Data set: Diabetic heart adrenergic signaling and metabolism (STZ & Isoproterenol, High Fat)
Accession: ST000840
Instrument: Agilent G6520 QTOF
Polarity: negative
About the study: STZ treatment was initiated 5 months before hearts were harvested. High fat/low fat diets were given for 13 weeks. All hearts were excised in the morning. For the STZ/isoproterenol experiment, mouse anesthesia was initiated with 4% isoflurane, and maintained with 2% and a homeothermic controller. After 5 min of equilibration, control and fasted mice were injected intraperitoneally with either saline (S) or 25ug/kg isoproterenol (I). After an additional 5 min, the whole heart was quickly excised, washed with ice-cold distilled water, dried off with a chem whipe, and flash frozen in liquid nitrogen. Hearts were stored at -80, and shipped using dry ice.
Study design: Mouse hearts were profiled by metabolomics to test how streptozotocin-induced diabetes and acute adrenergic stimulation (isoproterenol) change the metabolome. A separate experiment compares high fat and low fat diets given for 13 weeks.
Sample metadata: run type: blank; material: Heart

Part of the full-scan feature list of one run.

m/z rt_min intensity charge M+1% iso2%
481.249 28.96 6.0e2 - - -
432.266 28.96 6.0e2 - - -
230.917 28.96 5.8e2 - - -
461.281 28.96 5.7e2 - - -
314.906 28.98 8.6e2 - - -
599.229 29.00 7.7e2 - - -
291.089 29.01 1.2e3 - - -
293.179 29.01 8.8e2 - - -
276.928 29.01 6.3e2 - - -
208.071 29.03 9.0e2 - - -
325.027 29.03 6.8e2 - - -
367.238 29.03 6.4e2 - - -
171.137 29.06 6.0e2 - - -
325.185 29.08 1.1e3 - - -
311.168 29.08 7.9e2 - - -
232.994 29.10 1.0e3 - - -
271.102 29.10 7.5e2 - - -
996.006 29.11 6.5e2 - - -
208.073 29.13 8.1e2 - - -
469.946 29.13 6.1e2 - - -
275.109 29.14 9.9e2 - - -
380.972 29.14 9.3e2 - - -
332.863 29.14 5.4e2 - - -
177.040 29.16 7.5e2 - - -
335.906 29.16 6.2e2 - - -
247.048 29.18 1.1e3 - - -
316.883 29.18 1.1e3 - - -
260.924 29.18 6.6e2 - - -
966.001 29.19 8.8e2 - - -
174.060 29.19 8.1e2 - - -
280.982 29.19 7.7e2 - - -
330.981 29.19 7.4e2 - - -
275.107 29.21 1.1e3 - - -
138.941 29.21 6.5e2 - - -
280.905 29.23 8.5e2 - - -
831.285 29.23 6.6e2 - - -
337.902 29.23 6.5e2 - - -
358.881 29.23 6.2e2 - - -
406.158 29.24 9.0e2 - - -
171.137 29.24 7.8e2 - - -
233.045 29.26 1.1e3 - - -
260.921 29.28 8.0e2 - - -
984.997 29.28 5.3e2 - - -
325.029 29.29 7.8e2 - - -
380.977 29.29 7.6e2 - - -
691.975 29.29 6.3e2 - - -
274.883 29.29 5.5e2 - - -
330.916 29.31 8.4e2 - - -
335.901 29.31 6.3e2 - - -
367.242 29.31 6.2e2 - - -
271.098 29.31 5.8e2 - - -
422.231 29.33 1.3e3 - - -
120.039 29.33 9.3e2 - - -
480.976 29.33 7.1e2 - - -
407.273 29.34 6.4e2 - - -
276.932 29.34 6.2e2 - - -
242.963 29.34 5.5e2 - - -
284.265 29.34 5.4e2 - - -
232.997 29.36 1.0e3 - - -
726.525 29.38 6.7e2 - - -
176.897 29.41 9.0e2 - - -
702.517 29.41 7.8e2 - - -
481.253 29.41 6.1e2 - - -
465.132 29.43 1.0e3 - - -
176.901 29.43 8.9e2 - - -
177.044 29.43 7.2e2 - - -
281.250 29.43 6.2e2 - - -
313.907 29.43 5.8e2 - - -
195.907 29.44 8.4e2 - - -
390.311 29.49 1.2e3 - - -
330.919 29.49 1.1e3 - - -
314.904 29.49 7.3e2 - - -
174.954 29.49 6.3e2 - - -
292.890 29.51 6.9e2 - - -
380.901 29.51 6.6e2 - - -
280.985 29.53 8.7e2 - - -
337.896 29.53 6.3e2 - - -
318.885 29.53 6.1e2 - - -
396.867 29.54 9.0e2 - - -
293.180 29.56 1.0e3 - - -
406.162 29.56 9.6e2 - - -
232.997 29.56 8.7e2 - - -
196.902 29.58 9.9e2 - - -
330.975 29.58 8.5e2 - - -
202.055 29.59 6.3e2 - - -
156.948 29.59 5.9e2 - - -
316.880 29.61 9.4e2 - - -
440.872 29.61 6.0e2 - - -
171.140 29.61 5.5e2 - - -
273.886 29.61 5.4e2 - - -
234.923 29.64 1.1e3 - - -
480.969 29.64 7.6e2 - - -
396.860 29.64 5.8e2 - - -
407.273 29.64 5.6e2 - - -
275.109 29.66 1.2e3 - - -
481.245 29.66 7.8e2 - - -
196.906 29.69 8.6e2 - - -
465.132 29.71 1.0e3 - - -
256.236 29.71 9.4e2 - - -
176.895 29.73 8.7e2 - - -
336.329 29.73 8.7e2 - - -
214.915 29.73 7.9e2 - - -
280.982 29.73 6.8e2 - - -
380.898 29.73 6.1e2 - - -
311.170 29.74 1.0e3 - - -
241.217 29.74 9.1e2 - - -
325.025 29.74 8.1e2 - - -
392.291 29.74 8.0e2 - - -
430.974 29.76 1.0e3 - - -
260.922 29.76 7.6e2 - - -
242.961 29.76 6.4e2 - - -
269.248 29.76 5.3e2 - - -
289.060 29.78 1.3e3 - - -
164.984 29.78 5.7e2 - - -
423.231 29.79 5.8e2 - - -
466.130 29.79 5.5e2 - - -
177.041 29.81 8.6e2 - - -
726.525 29.81 5.3e2 - - -
380.976 29.82 8.4e2 - - -
195.905 29.82 6.3e2 - - -
442.141 29.82 6.1e2 - - -
291.092 29.84 1.1e3 - - -
443.135 29.84 8.2e2 - - -
996.010 29.84 6.8e2 - - -
396.860 29.84 6.4e2 - - -
325.186 29.86 1.1e3 - - -
330.975 29.86 7.0e2 - - -
292.890 29.87 9.6e2 - - -
728.562 29.87 6.5e2 - - -
832.287 29.87 6.3e2 1 57 -
281.249 29.87 5.6e2 - - -
280.902 29.89 6.4e2 - - -
317.882 29.89 5.5e2 - - -
288.910 29.91 8.4e2 - - -
302.929 29.91 7.2e2 - - -
380.902 29.91 6.4e2 - - -
325.030 29.92 6.9e2 - - -
130.993 29.92 6.6e2 - - -
581.959 29.92 6.1e2 - - -
332.913 29.92 5.6e2 - - -
227.202 29.94 9.3e2 - - -
795.309 29.94 5.9e2 - - -
832.295 29.94 5.7e2 - - -
263.009 29.96 1.3e3 - - -
358.880 29.96 6.5e2 - - -
443.138 29.96 6.1e2 - - -
171.137 29.97 6.2e2 - - -
298.913 29.97 5.6e2 - - -
232.999 30.01 1.1e3 - - -
234.922 30.01 8.5e2 - - -
330.979 30.01 7.2e2 - - -
227.202 30.02 1.1e3 - - -
831.283 30.02 1.0e3 - - -
830.288 30.02 9.9e2 - - -
599.233 30.02 7.2e2 - - -
230.987 30.02 5.9e2 - - -
285.099 30.04 9.2e2 - - -
276.933 30.04 6.2e2 - - -
271.098 30.04 6.1e2 - - -
174.062 30.04 5.8e2 - - -
176.899 30.06 9.6e2 - - -
337.900 30.06 7.0e2 - - -
335.905 30.06 6.0e2 - - -
210.932 30.07 8.9e2 - - -
188.940 30.07 7.1e2 - - -
230.917 30.07 5.4e2 - - -
208.071 30.09 9.4e2 - - -
443.132 30.11 8.4e2 - - -
875.233 30.11 5.3e2 - - -
260.920 30.14 9.8e2 - - -
257.928 30.16 1.3e3 - - -
318.148 30.16 5.9e2 - - -
274.881 30.17 5.7e2 - - -
316.883 30.19 1.0e3 - - -
280.905 30.19 6.9e2 - - -
247.050 30.21 1.1e3 - - -
725.512 30.22 1.2e3 - - -
314.902 30.22 6.5e2 - - -
111.001 30.24 6.8e2 - - -
325.028 30.26 6.4e2 - - -
275.110 30.27 1.0e3 - - -
635.208 30.27 5.9e2 - - -
157.125 30.29 7.5e2 - - -
965.995 30.29 7.3e2 - - -
195.810 30.29 5.3e2 - - -
325.184 30.31 1.2e3 - - -
1010.005 30.31 7.9e2 - - -
442.135 30.31 7.8e2 - - -
330.911 30.31 7.1e2 - - -
480.967 30.31 6.3e2 - - -
284.269 30.32 1.0e3 - - -
440.870 30.32 5.5e2 - - -
465.131 30.34 1.1e3 - - -
982.275 30.34 6.6e2 - - -
727.522 30.34 6.0e2 - - -
422.231 30.36 1.1e3 - - -
380.979 30.36 8.1e2 - - -
318.883 30.36 7.6e2 - - -
269.245 30.36 5.9e2 - - -
249.031 30.36 5.7e2 - - -
358.880 30.36 5.6e2 - - -
260.919 30.37 9.2e2 - - -
599.234 30.37 8.0e2 - - -
173.958 30.37 7.9e2 - - -
963.503 30.37 5.6e2 - - -
242.963 30.39 5.6e2 - - -
332.913 30.39 5.5e2 - - -
193.056 30.41 5.4e2 - - -
276.932 30.42 6.1e2 - - -
875.685 30.42 6.0e2 - - -
272.885 30.44 1.3e3 - - -
174.954 30.44 6.2e2 - - -
726.525 30.44 6.2e2 - - -
963.492 30.44 5.8e2 - - -
314.907 30.45 8.1e2 - - -
230.988 30.45 5.5e2 - - -
332.268 30.47 8.7e2 - - -
330.975 30.47 8.1e2 - - -
146.029 30.49 1.3e3 - - -
289.059 30.49 1.2e3 - - -
469.943 30.49 5.8e2 - - -
138.942 30.50 6.4e2 - - -
210.931 30.54 1.0e3 - - -
157.122 30.54 6.0e2 - - -
465.127 30.57 1.2e3 - - -
325.186 30.57 6.9e2 - - -
480.970 30.57 5.5e2 - - -
727.534 30.57 5.5e2 - - -
325.026 30.59 6.7e2 - - -
330.979 30.59 6.4e2 - - -
481.253 30.59 6.3e2 - - -
98.952 30.59 6.1e2 - - -
195.911 30.60 8.3e2 - - -
392.289 30.60 8.3e2 - - -
332.271 30.62 1.2e3 - - -
280.981 30.62 7.2e2 - - -
271.099 30.62 6.5e2 - - -
233.044 30.64 1.3e3 - - -
316.881 30.64 1.2e3 - - -
195.905 30.64 6.5e2 - - -
284.267 30.64 5.9e2 - - -
288.910 30.65 8.7e2 - - -
422.231 30.69 1.0e3 - - -
367.243 30.69 8.3e2 - - -
171.139 30.69 6.3e2 - - -
380.975 30.72 7.7e2 - - -
234.922 30.72 7.5e2 - - -
789.989 30.72 6.1e2 - - -
392.294 30.74 7.8e2 - - -
176.899 30.77 1.0e3 - - -
311.166 30.79 9.2e2 - - -
260.922 30.79 8.5e2 - - -
325.029 30.79 7.2e2 - - -
285.099 30.82 1.2e3 - - -
247.051 30.82 1.1e3 - - -
392.292 30.82 9.1e2 - - -
120.039 30.84 8.0e2 - - -
291.088 30.85 1.2e3 - - -
285.100 30.85 8.6e2 - - -
392.288 30.85 7.4e2 - - -
272.885 30.87 1.3e3 - - -
232.999 30.87 1.1e3 - - -
330.918 30.87 1.1e3 - - -
249.038 30.87 5.5e2 - - -
280.985 30.89 6.0e2 - - -
197.808 30.90 7.4e2 - - -
406.160 30.92 1.1e3 - - -
130.994 30.92 6.0e2 - - -
958.238 30.94 1.1e3 - - -
227.202 30.94 6.5e2 - - -
330.976 30.95 7.6e2 - - -
214.914 30.97 7.6e2 - - -
469.947 30.97 5.7e2 - - -
281.249 31.00 8.4e2 - - -
193.056 31.00 5.5e2 - - -
332.271 31.02 1.1e3 - - -
271.101 31.04 7.2e2 - - -
227.200 31.05 6.5e2 - - -
481.250 31.05 5.7e2 - - -
247.048 31.08 1.2e3 - - -
889.962 31.08 6.7e2 - - -
842.973 31.08 6.6e2 - - -
443.133 31.10 8.5e2 - - -
325.028 31.10 7.1e2 - - -
873.700 31.10 7.1e2 - - -
235.002 31.10 5.3e2 - - -
111.002 31.12 6.2e2 - - -
302.928 31.12 5.7e2 - - -
330.920 31.13 1.2e3 - - -
422.231 31.13 1.1e3 - - -
174.953 31.13 6.9e2 - - -
745.920 31.13 5.3e2 - - -
280.982 31.15 5.7e2 - - -
465.129 31.17 1.1e3 1 43 -
284.271 31.17 7.1e2 - - -
726.521 31.18 7.2e2 - - -
635.207 31.18 6.4e2 - - -
314.907 31.18 5.7e2 - - -
778.580 31.18 5.5e2 - - -
293.178 31.20 6.6e2 - - -
480.972 31.20 6.4e2 - - -
193.059 31.20 5.3e2 - - -
711.940 31.25 8.3e2 - - -
311.167 31.25 6.1e2 - - -
242.963 31.27 6.4e2 - - -
396.860 31.27 6.0e2 - - -
423.226 31.28 5.9e2 - - -
269.246 31.28 5.8e2 - - -
208.072 31.30 9.6e2 - - -
230.989 31.30 6.7e2 - - -
174.957 31.30 6.3e2 - - -
985.003 31.30 5.4e2 - - -
256.236 31.32 6.5e2 - - -
272.884 31.35 1.2e3 - - -
202.054 31.35 5.8e2 - - -
875.688 31.37 7.7e2 - - -
284.268 31.37 6.5e2 - - -
291.089 31.38 1.3e3 - - -
325.182 31.38 8.2e2 - - -
141.017 31.38 5.5e2 - - -
1010.004 31.40 7.7e2 - - -
214.912 31.40 6.6e2 - - -
241.216 31.42 6.4e2 - - -
280.906 31.43 7.4e2 - - -
850.663 31.43 6.5e2 - - -
180.993 31.45 6.2e2 - - -
613.898 31.45 5.7e2 - - -
130.994 31.47 5.4e2 - - -
227.202 31.48 8.3e2 - - -
280.984 31.48 5.8e2 - - -
329.286 31.48 5.3e2 - - -
465.132 31.50 1.1e3 - - -
214.915 31.50 5.9e2 - - -
481.247 31.52 5.7e2 - - -
233.044 31.53 1.3e3 - - -
232.998 31.53 1.1e3 - - -
711.940 31.53 1.1e3 - - -
286.910 31.55 1.0e3 - - -
120.038 31.55 9.1e2 - - -
271.098 31.55 7.7e2 - - -
234.925 31.55 6.1e2 - - -
156.950 31.55 5.9e2 - - -
406.159 31.58 1.0e3 - - -
325.033 31.58 8.0e2 - - -
380.904 31.58 5.4e2 - - -
406.164 31.60 1.0e3 - - -
392.290 31.60 7.8e2 - - -
691.977 31.60 6.4e2 - - -
208.071 31.62 9.5e2 - - -
256.234 31.62 7.9e2 - - -
288.911 31.62 7.3e2 - - -
330.974 31.62 5.7e2 - - -
877.948 31.62 5.7e2 - - -
171.139 31.63 6.5e2 - - -
241.217 31.63 5.9e2 - - -
726.536 31.63 5.7e2 - - -
443.132 31.65 8.4e2 - - -
138.944 31.65 6.1e2 - - -
330.980 31.65 5.6e2 - - -
260.918 31.67 7.2e2 - - -
330.921 31.68 8.6e2 - - -
465.129 31.68 8.4e2 - - -
469.947 31.70 5.7e2 - - -
249.031 31.70 5.5e2 - - -
227.204 31.70 5.4e2 - - -
367.243 31.72 8.6e2 - - -
234.922 31.72 6.0e2 - - -
230.985 31.73 8.7e2 - - -
314.905 31.73 6.5e2 - - -
727.529 31.73 5.5e2 - - -
1161.990 31.73 5.3e2 - - -
336.899 31.75 1.3e3 - - -
260.921 31.75 7.3e2 - - -
443.141 31.75 7.0e2 - - -
874.704 31.75 5.3e2 - - -
111.001 31.76 9.0e2 - - -
195.908 31.78 8.2e2 - - -
280.903 31.78 6.4e2 - - -
276.933 31.78 6.2e2 - - -
325.183 31.78 6.2e2 - - -
367.239 31.78 5.6e2 - - -
293.178 31.80 6.3e2 - - -
247.046 31.81 1.1e3 - - -
581.960 31.81 6.1e2 - - -
263.007 31.83 1.2e3 - - -
177.044 31.85 6.6e2 - - -
938.999 31.88 1.1e3 - - -
259.921 31.88 9.7e2 - - -
325.027 31.88 7.9e2 - - -
256.237 31.90 7.7e2 - - -
234.925 31.90 7.3e2 - - -
329.286 31.90 5.4e2 - - -
330.918 31.91 8.7e2 - - -
173.958 31.91 8.2e2 - - -
984.999 31.91 5.4e2 - - -
280.979 31.93 5.5e2 - - -
265.149 31.95 1.1e3 - - -
156.950 31.95 5.8e2 - - -
851.653 31.96 5.6e2 - - -
280.984 31.98 6.5e2 - - -
